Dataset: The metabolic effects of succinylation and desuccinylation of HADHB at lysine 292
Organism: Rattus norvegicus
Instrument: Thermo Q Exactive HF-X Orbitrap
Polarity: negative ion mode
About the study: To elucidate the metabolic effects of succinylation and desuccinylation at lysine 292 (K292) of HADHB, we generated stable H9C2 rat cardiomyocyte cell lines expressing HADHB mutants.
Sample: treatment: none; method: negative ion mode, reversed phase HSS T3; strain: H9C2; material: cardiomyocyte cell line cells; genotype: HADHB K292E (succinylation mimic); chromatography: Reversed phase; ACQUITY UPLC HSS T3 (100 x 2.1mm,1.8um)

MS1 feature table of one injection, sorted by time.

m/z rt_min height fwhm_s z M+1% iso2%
422.9608 7.27 7.3e5 11 - - -
369.3010 7.27 4.8e5 5 - - -
760.5296 7.27 4.2e5 5 - - -
493.3709 7.27 4.1e5 7 - - -
360.9438 7.27 3.6e5 5 - - -
130.0400 7.29 3.6e6 5 - - -
172.0618 7.29 2.2e6 5 - - -
118.0397 7.29 2.0e6 5 - - -
171.0666 7.29 1.8e6 5 - - -
251.1474 7.29 1.5e6 4 - - -
147.0666 7.29 1.4e6 5 - - -
417.1706 7.29 1.2e6 3 - - -
213.0886 7.29 1.2e6 6 - - -
398.2294 7.29 9.5e5 5 - - -
363.1842 7.29 9.4e5 3 - - -
356.2824 7.29 8.7e5 6 - - -
225.0887 7.29 6.9e5 7 - - -
404.2921 7.29 6.7e5 5 - - -
743.1908 7.29 5.2e5 8 1 62 -
267.1961 7.29 5.1e5 5 - - -
302.0166 7.29 5.0e5 24 - - -
387.0025 7.29 4.8e5 11 - - -
794.5001 7.29 4.8e5 11 - - -
187.0612 7.29 3.8e5 11 - - -
114.0186 7.29 3.5e5 12 - - -
615.1000 7.30 1.4e6 13 - - -
345.2089 7.30 8.4e5 19 - - -
420.9652 7.30 8.1e5 11 - - -
428.3385 7.30 6.5e5 6 - - -
418.9668 7.30 4.2e5 9 - - -
323.2955 7.31 1.9e6 5 1 22 -
398.9171 7.31 6.2e5 12 - - -
444.2965 7.31 3.5e5 7 - - -
465.3037 7.32 4.7e6 18 1 27 8
397.2249 7.32 4.0e6 11 - - -
369.1419 7.32 2.6e6 5 1 30 -
313.2372 7.32 2.0e6 5 - - -
771.5217 7.32 1.7e6 5 - - -
441.2520 7.32 1.6e6 9 1 28 -
277.1818 7.32 1.2e6 7 - - -
766.5423 7.32 1.1e6 7 - - -
526.0538 7.32 1.1e6 8 - - -
509.0191 7.32 1.0e6 35 - - -
417.1435 7.32 9.2e5 4 - - -
527.0465 7.32 8.3e5 11 - - -
412.3423 7.32 8.2e5 4 - - -
388.2970 7.32 7.2e5 6 - - -
528.2699 7.32 6.3e5 5 - - -
862.6912 7.32 5.6e5 10 - - -
81.2950 7.32 5.0e5 17 - - -
752.5437 7.32 4.7e5 7 - - -
760.5184 7.32 4.6e5 4 - - -
371.2405 7.32 4.1e5 4 - - -
456.9220 7.32 4.1e5 7 - - -
446.8933 7.32 3.9e5 5 - - -
907.7859 7.32 3.8e5 8 - - -
844.6058 7.32 3.6e5 6 - - -
225.0070 7.34 5.0e6 9 - - -
596.5231 7.34 3.8e6 8 1 45 14
536.5049 7.34 2.5e6 8 1 33 -
147.0838 7.34 1.6e6 5 - - -
362.2356 7.34 1.5e6 17 - - -
339.2882 7.34 1.5e6 4 1 22 -
599.4966 7.34 1.5e6 8 1 39 -
507.0829 7.34 8.6e5 4 - - -
226.0068 7.34 8.1e5 9 - - -
483.0400 7.34 7.5e5 8 - - -
450.0585 7.34 7.1e5 10 - - -
413.2469 7.34 7.0e5 4 - - -
227.0043 7.34 6.7e5 3 - - -
183.0120 7.34 6.5e5 29 - - -
675.0726 7.34 5.9e5 14 - - -
617.0992 7.34 5.8e5 20 - - -
430.8818 7.34 4.6e5 11 - - -
434.9794 7.34 4.6e5 11 - - -
410.9365 7.34 4.2e5 8 - - -
485.0379 7.34 4.1e5 8 - - -
444.8974 7.34 4.0e5 10 - - -
81.2977 7.34 3.8e5 18 - - -
367.3583 7.34 3.7e5 12 - - -
277.2164 7.35 4.7e6 4 1 19 -
314.2154 7.35 1.9e6 11 1 24 -
312.2538 7.35 1.2e6 5 - - -
437.2911 7.35 1.1e6 4 - - -
489.2765 7.35 1.1e6 29 - - -
249.1322 7.35 6.2e5 3 - - -
376.0344 7.35 6.1e5 14 - - -
251.2008 7.35 5.9e5 17 - - -
764.5307 7.35 5.8e5 7 - - -
507.0277 7.35 4.8e5 9 - - -
412.9317 7.35 4.8e5 9 - - -
432.8771 7.35 4.6e5 12 - - -
454.9255 7.35 4.5e5 11 - - -
301.2178 7.36 4.3e6 8 - - -
409.3115 7.36 2.4e6 5 1 29 -
556.3776 7.36 9.1e5 4 - - -
790.5485 7.36 7.6e5 11 - - -
297.2253 7.36 6.5e5 8 - - -
333.2092 7.36 4.0e5 6 - - -
401.0197 7.36 3.7e5 9 - - -
